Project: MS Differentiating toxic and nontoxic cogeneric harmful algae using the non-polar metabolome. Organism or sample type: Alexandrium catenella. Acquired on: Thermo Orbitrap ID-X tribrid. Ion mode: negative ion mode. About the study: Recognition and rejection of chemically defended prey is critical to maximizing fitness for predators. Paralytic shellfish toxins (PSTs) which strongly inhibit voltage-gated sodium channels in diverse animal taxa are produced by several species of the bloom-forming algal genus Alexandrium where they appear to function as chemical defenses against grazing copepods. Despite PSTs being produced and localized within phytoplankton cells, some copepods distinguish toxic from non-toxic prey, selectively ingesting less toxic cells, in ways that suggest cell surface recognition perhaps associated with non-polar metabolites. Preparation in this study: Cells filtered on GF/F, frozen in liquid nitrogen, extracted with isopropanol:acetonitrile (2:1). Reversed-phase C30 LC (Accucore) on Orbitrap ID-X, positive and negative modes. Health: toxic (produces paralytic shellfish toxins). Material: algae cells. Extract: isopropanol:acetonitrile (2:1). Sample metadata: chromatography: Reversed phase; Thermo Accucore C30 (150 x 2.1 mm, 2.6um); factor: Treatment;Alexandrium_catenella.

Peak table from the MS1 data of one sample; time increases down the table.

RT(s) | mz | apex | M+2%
310 | 338.988 | 1.2e5 | -
310 | 551.033 | 1.1e5 | -
310 | 1013.673 | 1.0e5 | -
310 | 533.006 | 1.0e5 | -
310 | 730.515 | 9.9e4 | -
310 | 587.013 | 9.6e4 | -
310 | 318.982 | 9.3e4 | -
310 | 565.011 | 9.1e4 | -
310 | 447.027 | 9.1e4 | -
310 | 593.082 | 1.4e5 | -
310 | 411.384 | 1.2e5 | -
310 | 320.998 | 1.0e5 | -
311 | 1012.710 | 4.0e5 | 21
311 | 951.591 | 2.2e5 | -
311 | 706.524 | 1.2e5 | -
311 | 337.029 | 1.1e5 | -
311 | 569.022 | 1.0e5 | -
312 | 795.563 | 2.9e5 | -
312 | 319.002 | 9.6e4 | -
312 | 209.004 | 9.1e4 | -
312 | 368.999 | 9.1e4 | -
312 | 695.503 | 2.6e5 | -
312 | 1227.670 | 1.5e5 | -
312 | 358.994 | 1.3e5 | -
312 | 383.014 | 1.1e5 | -
313 | 749.534 | 3.9e5 | -
313 | 1086.649 | 2.0e5 | 26
313 | 571.497 | 1.7e5 | -
313 | 1008.632 | 9.5e4 | -
314 | 511.486 | 1.6e5 | -
314 | 584.526 | 9.7e4 | -
315 | 635.489 | 4.3e5 | -
315 | 940.645 | 3.6e5 | 31
315 | 1161.820 | 1.7e5 | -
315 | 891.600 | 1.6e5 | -
315 | 890.644 | 1.3e5 | -
315 | 638.536 | 1.2e5 | -
315 | 1279.973 | 1.1e5 | -
315 | 1017.689 | 1.0e5 | -
315 | 1856.348 | 5.1e5 | 79
315 | 1066.655 | 3.4e5 | 21
315 | 1253.974 | 2.6e5 | 29
316 | 1035.643 | 3.6e5 | -
316 | 1490.058 | 2.9e5 | 74
316 | 984.542 | 2.0e5 | -
316 | 1541.165 | 1.4e5 | -
317 | 1177.724 | 4.5e5 | 31
317 | 969.556 | 1.3e5 | -
317 | 764.581 | 5.2e5 | 11
317 | 951.514 | 1.1e5 | -
317 | 997.519 | 1.0e5 | -
318 | 1859.205 | 4.3e5 | -
318 | 747.484 | 4.1e5 | -
318 | 1023.519 | 4.1e5 | -
318 | 1132.826 | 2.6e5 | -
318 | 1684.082 | 2.2e5 | 88
319 | 746.487 | 1.4e5 | -
319 | 1836.062 | 1.5e5 | 101
319 | 952.517 | 1.2e5 | -
320 | 1133.829 | 1.7e5 | -
320 | 1008.535 | 1.1e5 | -
320 | 1085.530 | 9.9e4 | -
320 | 1050.546 | 9.8e4 | -
320 | 1065.512 | 8.9e4 | -
320 | 705.512 | 2.3e5 | -
320 | 664.309 | 2.1e5 | -
320 | 773.499 | 1.2e5 | -
320 | 200.859 | 1.2e5 | -
320 | 1839.066 | 1.1e5 | -
321 | 1069.666 | 3.3e5 | -
321 | 1089.504 | 1.6e5 | -
321 | 1158.841 | 1.2e5 | -
321 | 676.513 | 1.6e5 | -
322 | 1403.847 | 2.4e5 | 45
322 | 722.503 | 1.5e5 | -
323 | 905.652 | 5.3e5 | 24
323 | 800.626 | 1.8e5 | -
323 | 871.634 | 1.5e5 | -
323 | 843.545 | 1.4e5 | -
323 | 598.497 | 1.2e5 | -
323 | 1016.569 | 1.1e5 | -
323 | 728.516 | 5.7e5 | -
323 | 685.505 | 3.0e5 | -
323 | 971.665 | 2.7e5 | -
323 | 843.490 | 1.5e5 | -
323 | 1354.006 | 1.5e5 | -
323 | 746.502 | 1.1e5 | -
323 | 1834.047 | 9.4e4 | -
323 | 1097.518 | 9.1e4 | -
324 | 900.658 | 5.0e5 | 21
324 | 675.476 | 4.5e5 | 21
324 | 929.493 | 2.4e5 | -
324 | 796.503 | 1.8e5 | -
324 | 173.436 | 1.6e5 | -
324 | 1051.527 | 1.4e5 | -
324 | 975.533 | 1.3e5 | -
324 | 817.560 | 2.5e5 | -
324 | 1163.708 | 2.0e5 | -
324 | 1609.039 | 1.0e5 | -
324 | 872.638 | 9.3e4 | -
